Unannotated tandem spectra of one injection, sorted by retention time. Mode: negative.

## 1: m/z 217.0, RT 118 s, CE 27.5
mz = 79.9,81.0,96.9,137.0,138.0,217.1
intensity = 6,17,3,100,6,10

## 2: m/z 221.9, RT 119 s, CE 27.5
mz = 178.0,204.1
intensity = 100,2

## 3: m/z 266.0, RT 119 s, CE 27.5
mz = 134.0,222.1
intensity = 100,1

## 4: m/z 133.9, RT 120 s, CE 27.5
mz = 133.9
intensity = 100

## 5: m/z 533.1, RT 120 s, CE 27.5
mz = 266.0,310.4,311.0,339.0,341.1,413.2,470.5,488.3,489.1,513.9,515.1,516.0,524.9
intensity = 100,2,1,1,1,2,1,3,2,4,3,2,2

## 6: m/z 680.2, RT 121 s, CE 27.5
mz = 194.0,221.1,245.1,263.1,280.5,281.2,305.1,323.2,340.9,347.6,383.2,384.0,407.1,408.2,425.1,467.3,485.1,486.1,508.9,586.5,659.4,672.1
intensity = 7,14,2,2,2,3,1,4,4,1,22,2,14,3,4,1,100,10,1,1,1,2

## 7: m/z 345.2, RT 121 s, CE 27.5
mz = 206.1,263.2,265.1,266.1
intensity = 1,17,100,14

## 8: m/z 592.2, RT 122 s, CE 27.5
mz = 176.1,192.2,193.1,218.9,237.0,239.1,354.1,401.3,471.3,515.2,516.3,533.1,557.1,573.3,574.3,575.0
intensity = 3,2,12,1,86,8,15,3,1,1,2,100,3,40,9,5

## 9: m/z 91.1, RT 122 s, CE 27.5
mz = 58.9,70.9,89.0,91.1
intensity = 8,8,5,100

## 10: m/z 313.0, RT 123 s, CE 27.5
mz = 95.9,233.0,234.1,268.1
intensity = 1,100,13,2

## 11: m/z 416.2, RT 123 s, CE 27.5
mz = 162.1,192.0,205.0,205.9,223.0,277.1,292.1,293.1,310.2,336.0,337.2,343.1,354.1,355.2,372.1,373.1,377.4,381.1,397.1,398.2,399.1,400.1
intensity = 2,1,1,8,23,1,100,7,1,55,5,2,10,4,19,2,1,6,3,25,42,4

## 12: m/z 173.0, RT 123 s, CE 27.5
mz = 79.9,92.9,94.0,109.0,129.0,131.1,145.9,147.0,154.1,155.1,173.0
intensity = 3,11,1,2,1,1,33,2,4,1,100

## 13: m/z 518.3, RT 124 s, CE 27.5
mz = 194.0,195.1
intensity = 100,4

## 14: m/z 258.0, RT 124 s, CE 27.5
mz = 79.9,80.9,178.0,179.1,194.1
intensity = 1,7,100,9,1

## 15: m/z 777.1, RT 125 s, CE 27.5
mz = 258.0,518.2,519.3,540.2
intensity = 100,8,1,5

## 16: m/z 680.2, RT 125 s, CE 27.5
mz = 194.0,221.0,305.0,323.1,338.3,339.2,340.9,383.0,384.2,407.2,408.2,409.1,425.2,449.1,485.2,486.2,500.2,598.2,618.8,619.8,662.3,663.3
intensity = 15,16,2,6,9,3,2,20,2,42,6,4,3,2,100,11,2,1,3,2,1,2

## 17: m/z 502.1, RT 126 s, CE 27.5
mz = 161.0,179.0,323.0,457.0,458.2
intensity = 2,13,100,2,2

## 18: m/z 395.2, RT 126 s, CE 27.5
mz = 233.1,234.1
intensity = 100,1

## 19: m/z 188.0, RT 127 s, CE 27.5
mz = 144.1
intensity = 100

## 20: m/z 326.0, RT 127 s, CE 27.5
mz = 101.0,161.0,164.0,206.1,235.9,248.1,266.0,278.1,308.0
intensity = 2,3,17,2,100,2,6,51,5

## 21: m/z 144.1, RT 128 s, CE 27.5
mz = 144.0
intensity = 100

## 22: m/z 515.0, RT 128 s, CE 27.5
mz = 143.9,164.1,188.0,236.1,278.2,326.0
intensity = 3,4,100,13,4,75

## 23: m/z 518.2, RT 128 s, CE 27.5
mz = 194.1,195.0,323.2,338.1
intensity = 100,3,17,2

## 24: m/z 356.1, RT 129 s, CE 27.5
mz = 194.1
intensity = 100

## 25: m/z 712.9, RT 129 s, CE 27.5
mz = 356.1
intensity = 100

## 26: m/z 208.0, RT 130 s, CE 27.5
mz = 119.1,120.0,121.0,145.0,146.0,147.2,163.0,164.0,177.0,189.0,190.0,191.1,208.0
intensity = 4,20,8,5,9,2,3,100,2,3,8,2,2

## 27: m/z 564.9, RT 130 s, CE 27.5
mz = 194.0,356.1
intensity = 5,100

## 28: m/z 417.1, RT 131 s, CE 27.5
mz = 208.1
intensity = 100

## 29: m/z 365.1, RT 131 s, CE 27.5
mz = 160.9,203.1,245.1,275.0,287.2,305.1,317.1,347.1
intensity = 2,19,3,100,3,8,28,4

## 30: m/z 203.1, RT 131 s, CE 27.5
mz = 116.0,142.0,159.0,160.0,173.1,185.2,186.0,203.1
intensity = 26,12,100,3,3,1,9,1

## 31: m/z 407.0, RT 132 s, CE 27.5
mz = 203.2
intensity = 100

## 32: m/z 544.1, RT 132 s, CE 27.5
mz = 159.1,203.1
intensity = 2,100

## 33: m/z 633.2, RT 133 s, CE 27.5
mz = 298.1,429.1,430.1
intensity = 1,100,28

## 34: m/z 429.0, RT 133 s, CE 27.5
mz = 130.0,203.1,204.0,225.1,226.1,265.1,266.2,298.0,299.1,339.2,400.2,401.2
intensity = 1,24,2,100,7,2,5,6,2,5,2,1

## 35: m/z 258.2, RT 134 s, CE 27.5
mz = 135.1,178.1,179.1,194.1,199.0,216.2,239.2,241.1
intensity = 1,100,11,4,1,1,1,1

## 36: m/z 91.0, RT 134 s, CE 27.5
mz = 59.0,71.0,89.0,90.9
intensity = 7,8,4,100

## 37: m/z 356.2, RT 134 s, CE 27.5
mz = 194.1
intensity = 100

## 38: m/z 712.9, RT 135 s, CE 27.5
mz = 225.8,350.5,354.1,356.1,509.0,550.3,592.4,651.4,668.9,694.6,702.8
intensity = 1,1,4,100,2,3,2,1,2,2,2

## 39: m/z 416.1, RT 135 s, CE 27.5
mz = 206.1,223.0,372.2,373.3,397.2,399.0,400.2
intensity = 1,2,4,9,2,100,2

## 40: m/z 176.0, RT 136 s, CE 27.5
mz = 84.9,131.0,147.5,148.1,149.1,157.1,158.9,175.9
intensity = 1,1,2,6,1,1,1,100

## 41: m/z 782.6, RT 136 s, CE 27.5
mz = 670.8,682.8,692.5,693.3,701.4,702.0,704.5,713.6,714.5,719.6,722.4,723.0,728.6,729.4,737.6,743.5,751.2,752.3,761.0,763.1,764.3,765.2
intensity = 3,2,44,8,26,19,18,100,3,6,29,25,20,4,11,5,7,7,5,3,7,7

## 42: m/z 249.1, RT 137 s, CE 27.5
mz = 74.0,112.9,130.9,174.0,205.1
intensity = 3,4,100,8,3

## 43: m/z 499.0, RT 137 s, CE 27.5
mz = 249.1
intensity = 100

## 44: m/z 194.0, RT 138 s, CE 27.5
mz = 107.1,122.9,135.0,152.0,194.0
intensity = 1,75,15,1,100

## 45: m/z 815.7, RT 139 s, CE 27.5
mz = 426.3,446.4,685.4,694.6,741.3,762.8,767.3,772.2,775.8,784.6,785.4,788.7,791.5,793.7,794.6,796.6,797.8,798.5,800.1,801.3,806.5,807.5
intensity = 4,5,4,2,2,3,2,2,18,100,26,11,5,27,4,2,100,16,2,3,60,3

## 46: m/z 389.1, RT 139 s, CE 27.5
mz = 194.1
intensity = 100

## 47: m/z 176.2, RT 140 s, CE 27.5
mz = 85.0,131.9,133.0,146.1,147.1,148.1,149.0,157.0,175.9
intensity = 1,1,1,1,1,9,1,1,100

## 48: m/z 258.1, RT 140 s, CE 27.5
mz = 178.1,199.0,212.9
intensity = 4,100,1

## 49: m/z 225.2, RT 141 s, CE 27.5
mz = 80.9,83.0,83.8,125.0,126.0,130.0,143.0,161.9,167.0,180.9,182.0,183.4,192.0,195.5,207.0,208.2,209.2,210.3,225.0
intensity = 15,100,5,8,3,4,30,1,1,6,2,1,1,1,60,8,8,2,2

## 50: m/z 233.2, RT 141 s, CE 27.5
mz = 97.0,162.0,163.1,174.0,189.0,190.1,204.2,206.0,214.9,216.2,233.1
intensity = 1,100,10,3,1,1,4,1,2,7,1

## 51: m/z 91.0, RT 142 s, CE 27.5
mz = 59.0,71.0,89.0,91.0
intensity = 5,9,5,100

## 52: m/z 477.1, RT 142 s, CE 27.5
mz = 377.2,378.2,459.2
intensity = 100,10,2

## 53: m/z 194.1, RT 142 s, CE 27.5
mz = 122.1,122.9,124.0,135.0,135.9,137.0,149.0,151.1,152.1,165.1,167.0,175.0,176.8,194.0
intensity = 5,100,6,19,2,1,3,1,2,2,1,1,1,62

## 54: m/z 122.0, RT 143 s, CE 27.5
mz = 76.9,78.0,122.0
intensity = 1,9,100

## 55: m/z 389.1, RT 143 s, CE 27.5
mz = 195.1,201.0,215.2,231.1,233.1,234.2,245.0,248.1,263.1,264.1,265.3,277.1,278.0,289.1,290.1,292.1,307.1,308.3,309.1,310.2,371.1,374.0
intensity = 2,3,2,2,27,5,5,2,23,3,10,15,2,9,2,2,86,19,100,12,2,4

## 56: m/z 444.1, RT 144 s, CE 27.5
mz = 149.9,190.0,192.1,207.1,235.9,383.2,400.1,427.0
intensity = 1,3,20,10,2,31,100,65

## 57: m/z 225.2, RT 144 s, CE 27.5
mz = 73.9,81.0,82.9,84.0,124.9,126.1,143.0,144.1,164.2,181.2,192.1,207.1,208.1,209.1,225.1
intensity = 2,17,100,3,10,1,19,1,1,4,3,59,6,5,1

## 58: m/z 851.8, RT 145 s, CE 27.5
mz = 272.2,426.3,499.1,517.3,579.1,615.4,719.1,741.2,750.1,798.3,811.1,812.0,820.2,821.1,824.4,827.6,829.0,830.0,833.2,834.1,842.0,842.6
intensity = 19,3,54,4,12,3,3,25,11,6,10,5,100,23,4,4,25,8,70,31,60,29

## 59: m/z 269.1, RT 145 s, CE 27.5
mz = 112.9,124.1,129.1,130.9,131.9,150.0,157.0,176.1,181.1,194.1,201.0,207.1,225.0,226.2,241.0,251.0,252.1,255.1
intensity = 4,2,2,43,2,2,1,2,4,9,1,8,38,3,1,100,8,15

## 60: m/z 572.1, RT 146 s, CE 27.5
mz = 322.2,409.1,469.2,513.1,527.5,553.6
intensity = 2,1,3,100,1,2

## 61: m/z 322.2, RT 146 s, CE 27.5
mz = 160.0,161.0
intensity = 100,9

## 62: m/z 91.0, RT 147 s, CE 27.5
mz = 59.0,70.8,75.0,88.9,91.0
intensity = 5,6,1,4,100

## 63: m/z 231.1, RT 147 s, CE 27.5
mz = 73.9,74.9,155.9,157.1,187.1,188.2,213.1
intensity = 91,1,100,8,8,4,1

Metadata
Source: Rattus norvegicus
Mass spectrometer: Thermo Q Exactive Orbitrap
Material: brain tissue
Method: negative mode, reversed phase C18-PFP
Sample: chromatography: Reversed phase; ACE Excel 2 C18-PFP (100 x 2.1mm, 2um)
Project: Cocaine administration and withdrawal
